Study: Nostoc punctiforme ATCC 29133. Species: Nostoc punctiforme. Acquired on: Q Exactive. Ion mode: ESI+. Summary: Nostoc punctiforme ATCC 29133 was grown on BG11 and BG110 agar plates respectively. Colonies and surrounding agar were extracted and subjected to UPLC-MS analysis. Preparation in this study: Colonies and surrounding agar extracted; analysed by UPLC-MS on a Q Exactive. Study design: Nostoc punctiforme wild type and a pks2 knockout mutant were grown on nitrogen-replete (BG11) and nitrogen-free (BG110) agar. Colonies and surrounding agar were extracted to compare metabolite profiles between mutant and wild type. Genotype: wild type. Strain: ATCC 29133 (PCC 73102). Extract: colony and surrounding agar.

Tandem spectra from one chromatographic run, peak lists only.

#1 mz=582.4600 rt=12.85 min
73.889: 1
86.096: 2
95.994: 2
107.967: 9
143.932: 2
169.110: 2
256.262: 19
257.262: 2
282.903: 3
300.289: 9
344.316: 7
378.889: 2
413.686: 2
421.840: 3
442.193: 2
466.818: 9
475.212: 3
492.820: 2
509.734: 2
564.445: 8
582.455: 100

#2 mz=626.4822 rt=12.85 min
107.967: 5
256.262: 12
299.258: 3
300.288: 11
344.315: 3
414.885: 3
456.777: 2
608.472: 4
626.480: 100

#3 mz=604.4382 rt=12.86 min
54.081: 2
68.956: 2
107.967: 20
114.149: 2
126.006: 2
133.085: 2
172.181: 2
220.934: 2
277.174: 2
350.892: 4
506.801: 2
604.437: 100

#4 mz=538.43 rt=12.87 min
81.089: 1
90.977: 7
107.967: 18
167.055: 2
184.962: 2
256.262: 11
282.903: 16
299.062: 10
300.061: 6
300.288: 12
300.915: 10
320.214: 1
321.017: 2
323.931: 2
344.319: 2
350.892: 3
412.861: 2
416.030: 2
421.841: 2
428.844: 2
432.367: 2
452.818: 2
476.395: 2
520.420: 8
538.429: 100

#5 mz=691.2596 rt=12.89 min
56.931: 10
67.892: 11
73.029: 16
78.079: 11
107.967: 100
184.073: 13
350.889: 47
379.346: 13
384.327: 14
597.196: 16
691.254: 98

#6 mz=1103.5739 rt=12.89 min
358.209: 11
442.208: 4
488.208: 11
541.297: 100
542.301: 27
585.263: 43
586.264: 17

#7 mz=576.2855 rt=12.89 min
130.086: 2
308.125: 4
381.705: 3
407.704: 3
416.216: 11
416.717: 5
430.214: 14
430.715: 7
431.218: 2
441.205: 5
441.708: 2
482.741: 2
497.748: 12
498.250: 7
498.746: 2
506.815: 2
545.263: 4
552.273: 6
552.775: 5
558.275: 2
558.776: 2
561.279: 16
561.781: 9
562.281: 3
567.279: 16
567.779: 13
568.280: 5
576.284: 100

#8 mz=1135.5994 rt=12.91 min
279.141: 8
307.136: 12
315.130: 6
412.145: 6
442.204: 18
529.297: 9
559.308: 57
560.311: 14
599.278: 100
600.281: 25

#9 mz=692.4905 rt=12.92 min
71.895: 4
72.886: 4
73.029: 4
92.046: 10
107.967: 18
206.792: 5
226.016: 5
264.065: 5
334.892: 6
483.838: 5
692.489: 100

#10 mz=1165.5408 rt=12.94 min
295.106: 5
313.117: 11
321.086: 6
335.090: 27
339.095: 13
358.106: 6
362.112: 4
414.095: 33
415.091: 7
419.193: 9
432.106: 38
433.104: 5
455.122: 11
486.163: 5
513.272: 6
519.282: 5
531.283: 43
532.288: 9
573.229: 6
583.220: 8
584.203: 20
585.203: 6
601.227: 100
602.228: 21
609.196: 4
610.180: 11
627.207: 20
628.205: 6

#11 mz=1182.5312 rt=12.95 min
295.107: 8
313.117: 12
321.085: 5
335.090: 30
339.095: 11
358.104: 6
362.112: 5
414.094: 37
415.089: 5
419.198: 9
432.106: 42
455.120: 12
458.167: 5
486.164: 5
513.270: 6
519.283: 6
531.284: 41
532.289: 12
573.230: 6
583.218: 6
584.201: 26
585.202: 5
601.227: 100
602.231: 32
609.192: 5
610.182: 11
627.206: 24
628.209: 6

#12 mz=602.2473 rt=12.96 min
107.967: 8
414.096: 8
432.105: 11
472.689: 100
473.191: 51
473.691: 16
474.194: 4
485.678: 5
486.180: 4
531.282: 13
560.270: 5
579.245: 39
579.746: 27
580.249: 9

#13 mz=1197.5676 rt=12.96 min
375.083: 6
407.194: 100
408.195: 25
425.205: 28
426.203: 6
428.112: 21
429.108: 6
446.124: 8
501.270: 16
519.283: 99
520.289: 23
521.289: 5
545.263: 6
639.289: 4
770.273: 4

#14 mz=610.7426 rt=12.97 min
107.967: 8
239.094: 7
299.060: 5
355.068: 17
356.067: 6
414.096: 8
432.106: 11
472.689: 100
473.191: 57
473.692: 19
519.281: 5
531.282: 13
532.283: 4
560.271: 18
560.773: 12
561.274: 6
579.245: 48
579.746: 32
580.247: 13

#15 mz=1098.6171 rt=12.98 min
84.081: 19
209.091: 18
249.159: 19
267.169: 66
296.158: 17
336.190: 14
336.226: 32
364.184: 23
364.222: 60
368.216: 22
382.231: 18
420.222: 26
433.242: 47
448.219: 41
451.253: 51
519.316: 70
520.317: 20
546.252: 15
560.273: 49
634.378: 36
812.412: 17
829.441: 19
863.430: 66
864.424: 24
880.451: 68
881.449: 73
898.465: 100
899.462: 47

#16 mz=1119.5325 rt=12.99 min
92.040: 8
295.107: 9
313.116: 22
317.080: 8
321.085: 5
335.090: 50
339.097: 18
358.105: 8
367.091: 9
370.104: 8
414.096: 43
415.090: 11
419.193: 16
432.106: 60
455.121: 13
486.165: 5
513.272: 10
531.285: 43
532.286: 9
541.296: 8
557.267: 5
573.231: 10
583.214: 10
584.203: 39
601.227: 100
602.233: 26
610.180: 14
627.204: 16

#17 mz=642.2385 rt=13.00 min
414.095: 5
432.107: 7
472.689: 100
473.191: 58
473.693: 24
474.195: 7
485.676: 5
531.283: 12
560.269: 4
579.245: 89
579.746: 59
580.249: 29
580.750: 13
581.247: 4
640.458: 6

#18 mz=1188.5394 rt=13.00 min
263.171: 7
330.035: 6
358.209: 7
419.194: 8
432.111: 4
436.076: 27
437.079: 6
454.088: 24
455.091: 6
488.208: 7
515.318: 32
516.320: 9
531.282: 20
532.288: 9
541.299: 100
542.302: 28
553.266: 11
585.262: 52
586.266: 12
601.225: 8
1103.560: 7

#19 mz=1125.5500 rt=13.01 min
82.075: 5
86.096: 6
92.039: 10
160.033: 47
204.093: 6
212.084: 5
279.142: 11
323.097: 21
403.086: 13
408.075: 7
420.112: 55
421.116: 10
442.202: 12
515.318: 100
516.320: 12
525.298: 10
541.298: 45
542.299: 6
607.244: 29
608.242: 8
930.294: 7
932.226: 6

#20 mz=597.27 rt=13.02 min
107.967: 25
236.100: 15
258.082: 8
420.113: 27
429.850: 7
472.690: 13
473.190: 9
483.810: 20
515.318: 46
516.323: 14
541.298: 100
542.303: 29
563.280: 76
563.781: 39
564.283: 18
572.254: 6
574.269: 34
574.772: 25
575.272: 7
579.244: 8
585.259: 9

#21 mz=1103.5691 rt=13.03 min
307.136: 5
325.147: 5
358.209: 11
442.204: 7
488.209: 12
541.297: 100
542.300: 26
585.262: 44
586.264: 13

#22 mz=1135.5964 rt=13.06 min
92.038: 5
96.922: 5
123.942: 5
244.973: 6
307.137: 8
433.356: 6
442.202: 12
457.918: 5
559.310: 46
560.315: 7
582.258: 7
599.276: 100
600.277: 25
627.407: 6

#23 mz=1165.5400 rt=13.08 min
295.106: 7
313.116: 11
317.080: 8
321.086: 6
335.090: 32
339.096: 17
414.096: 36
419.194: 10
432.107: 36
433.101: 8
455.124: 13
531.284: 43
532.287: 11
573.233: 7
583.215: 9
584.201: 24
601.227: 100
602.229: 21
610.179: 11
627.208: 22

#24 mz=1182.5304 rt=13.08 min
92.046: 9
313.117: 12
321.085: 6
335.090: 28
339.096: 14
414.095: 32
419.194: 8
432.105: 42
455.124: 7
531.284: 41
532.286: 8
573.234: 8
584.198: 21
585.202: 7
601.226: 100
602.231: 25
610.185: 8
627.206: 22
628.203: 5

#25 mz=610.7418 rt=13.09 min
107.967: 23
239.094: 13
299.061: 9
355.068: 43
356.068: 17
357.067: 8
373.079: 9
432.107: 8
462.813: 6
472.690: 100
473.191: 55
473.693: 20
531.282: 12
560.272: 13
560.772: 10
579.245: 60
579.747: 42
580.248: 13

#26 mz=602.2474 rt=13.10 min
107.967: 18
414.096: 9
432.106: 11
471.815: 10
472.689: 100
473.191: 51
473.691: 19
485.678: 5
488.800: 7
528.799: 6
531.284: 12
532.285: 5
542.177: 5
557.263: 6
560.269: 7
560.769: 6
579.244: 37
579.746: 26
580.246: 11

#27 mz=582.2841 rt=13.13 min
107.967: 5
422.215: 3
436.212: 8
436.715: 5
447.208: 3
447.709: 2
466.821: 9
468.814: 2
475.211: 9
476.215: 4
488.740: 3
492.815: 4
494.813: 2
503.750: 6
504.249: 2
506.817: 4
558.274: 5
558.775: 5
560.273: 15
560.772: 13
561.276: 2
567.279: 12
567.778: 14
568.280: 5
573.278: 8
573.782: 5
574.281: 2
582.284: 100

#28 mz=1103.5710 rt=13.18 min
307.136: 5
358.209: 11
442.202: 6
488.209: 10
541.297: 100
542.301: 27
585.262: 44
586.264: 12

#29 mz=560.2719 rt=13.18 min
86.097: 5
107.967: 4
181.097: 3
267.169: 5
336.227: 23
337.230: 5
364.223: 10
372.702: 4
407.211: 7
407.713: 4
421.208: 15
421.707: 10
422.207: 3
430.213: 10
430.715: 4
434.198: 3
488.742: 25
489.244: 15
489.744: 6
511.745: 24
512.247: 15
512.750: 5
519.315: 12
520.321: 4
551.267: 5
551.763: 9
552.264: 5
560.271: 100

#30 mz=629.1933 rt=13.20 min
92.046: 9
107.967: 49
129.163: 3
191.121: 4
205.071: 4
288.922: 4
290.935: 4
472.690: 7
629.192: 100

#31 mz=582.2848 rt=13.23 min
107.967: 6
413.209: 4
422.214: 4
427.207: 11
427.708: 5
436.213: 7
436.716: 7
466.819: 16
475.212: 10
492.818: 5
494.744: 17
495.243: 8
506.812: 3
517.740: 11
518.249: 10
557.267: 5
557.764: 6
558.268: 5
558.769: 5
560.773: 6
566.271: 54
566.773: 39
567.275: 20
567.777: 15
568.278: 6
573.280: 9
573.778: 6
582.283: 100

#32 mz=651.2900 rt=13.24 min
92.046: 7
107.966: 11
155.010: 9
325.272: 100
326.276: 20

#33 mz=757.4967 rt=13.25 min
107.967: 11
195.002: 100
563.505: 11

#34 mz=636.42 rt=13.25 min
68.989: 4
82.056: 5
92.046: 14
107.967: 13
121.101: 5
139.111: 13
193.859: 5
213.147: 12
252.093: 6
277.959: 6
311.255: 60
312.261: 6
338.139: 6
386.886: 37
409.897: 6
490.402: 6
494.817: 9
495.401: 100
496.404: 36
595.241: 79
596.244: 32
597.248: 8
602.298: 6

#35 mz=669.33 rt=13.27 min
91.058: 5
92.040: 11
95.906: 5
106.129: 4
107.967: 22
126.948: 4
448.836: 5
511.809: 8
552.266: 5
669.326: 100

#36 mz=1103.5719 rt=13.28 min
358.209: 10
488.211: 4
541.297: 100
542.300: 23
585.263: 35
586.263: 8

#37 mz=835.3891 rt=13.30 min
71.043: 4
92.047: 21
107.967: 7
307.284: 5
401.274: 5
630.536: 5
764.981: 5
823.306: 4
835.387: 100

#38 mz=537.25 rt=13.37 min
90.977: 2
107.967: 18
127.909: 1
167.055: 7
219.052: 2
233.057: 2
239.094: 2
282.904: 12
284.918: 2
290.936: 2
298.910: 9
299.061: 24
300.061: 9
300.914: 8
302.928: 4
323.930: 2
343.894: 2
344.975: 2
350.889: 3
359.031: 2
415.034: 3
421.840: 9
456.019: 5
457.171: 2
465.728: 2
474.034: 6
526.404: 2
537.249: 100

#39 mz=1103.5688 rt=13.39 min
107.967: 5
142.875: 5
171.945: 4
236.099: 5
299.869: 6
307.940: 5
541.298: 100
542.299: 28
585.261: 38
586.257: 6
751.687: 6
830.228: 7

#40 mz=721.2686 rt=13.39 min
53.934: 3
55.076: 3
107.967: 27
380.022: 4
456.902: 5
457.853: 4
489.828: 4
647.224: 5
662.254: 26
663.255: 7
690.247: 5
691.258: 6
703.257: 5
721.271: 100

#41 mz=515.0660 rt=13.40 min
107.967: 9
232.942: 10
250.951: 10
276.929: 12
294.939: 12
312.920: 8
320.889: 5
338.899: 40
356.910: 100
357.912: 7
361.914: 10
374.920: 6
377.058: 5
379.925: 17
389.054: 29
407.064: 45
412.068: 9
428.840: 12
430.079: 6
446.850: 9
451.024: 12
469.035: 28
470.038: 7
474.039: 5
475.211: 5
492.052: 6

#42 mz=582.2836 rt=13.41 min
107.967: 17
298.910: 10
360.881: 77
377.059: 11
378.892: 74
383.896: 23
413.212: 10
427.207: 12
456.021: 26
466.821: 16
474.032: 33
475.210: 19
492.815: 13
494.743: 16
495.242: 12
497.054: 12
501.001: 30
506.819: 10
510.756: 11
517.744: 22
518.246: 16
519.011: 73
542.027: 14
557.761: 11
566.271: 84
566.773: 71
567.274: 31
582.280: 100

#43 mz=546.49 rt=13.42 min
86.097: 20
107.967: 26
128.106: 4
136.074: 3
156.137: 12
195.002: 17
377.059: 80
378.062: 12
439.030: 30
454.830: 4
457.041: 4
485.352: 4
505.133: 12
528.476: 9
546.486: 100

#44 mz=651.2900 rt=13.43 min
107.967: 10
155.010: 13
184.073: 4
325.272: 100
326.276: 21
461.267: 4

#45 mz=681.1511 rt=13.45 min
107.967: 22
232.939: 16
250.950: 20
286.949: 14
306.921: 5
330.940: 6
350.911: 6
355.078: 30
368.921: 100
389.053: 15
394.901: 36
407.062: 23
412.911: 68
413.913: 5
438.891: 42
439.892: 5
443.064: 6
456.901: 57
487.054: 11
488.056: 4
525.037: 20
551.016: 15
569.026: 70
570.028: 18
599.179: 11
681.152: 19

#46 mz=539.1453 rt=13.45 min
87.044: 40
107.967: 21
219.053: 52
254.947: 15
272.957: 36
280.900: 17
282.903: 14
298.911: 100
316.919: 20
321.030: 15
321.926: 31
337.025: 16
340.932: 25
343.895: 20
361.906: 23
367.071: 17
385.082: 55
409.010: 13
411.166: 13
427.018: 22
429.178: 37
456.021: 47
457.172: 38
458.175: 14
474.030: 48
493.137: 22
537.250: 73
539.145: 68

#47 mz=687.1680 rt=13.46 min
242.954: 16
355.078: 100
356.082: 13

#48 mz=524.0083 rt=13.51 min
86.060: 6
107.967: 14
184.073: 39
191.058: 18
209.070: 7
245.068: 12
271.046: 8
289.057: 12
298.910: 29
321.927: 7
327.041: 40
353.022: 11
353.304: 20
371.031: 16
377.060: 55
401.183: 70
402.185: 14
439.030: 20
440.032: 7
457.038: 6
463.217: 7
483.155: 100
484.157: 23

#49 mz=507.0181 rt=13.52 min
71.086: 5
90.977: 4
107.967: 22
173.079: 5
184.073: 14
280.903: 5
296.941: 4
298.911: 42
316.922: 5
321.925: 5
326.906: 7
377.061: 7
392.856: 7
414.835: 4
439.029: 65
440.036: 7
445.153: 4
457.039: 21
467.203: 17
480.059: 7
505.333: 100

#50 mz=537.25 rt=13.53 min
87.044: 4
107.967: 16
167.055: 8
219.053: 10
221.031: 3
272.957: 3
280.901: 7
282.904: 12
298.911: 41
299.060: 23
300.060: 6
300.915: 4
302.928: 2
316.921: 7
321.927: 10
343.897: 7
361.905: 9
385.084: 9
415.039: 3
421.839: 8
429.179: 6
456.021: 19
457.024: 3
457.173: 6
474.031: 22
493.134: 3
497.048: 7
537.249: 100

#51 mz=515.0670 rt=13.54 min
107.967: 10
232.940: 10
250.950: 10
255.956: 5
276.929: 13
294.940: 12
312.921: 9
338.899: 39
356.910: 100
357.911: 8
361.916: 12
371.043: 4
374.920: 6
377.059: 4
379.925: 22
389.053: 28
407.064: 53
412.068: 13
428.836: 13
430.079: 8
446.849: 9
451.024: 15
469.036: 31
470.036: 5
475.212: 8
492.050: 6
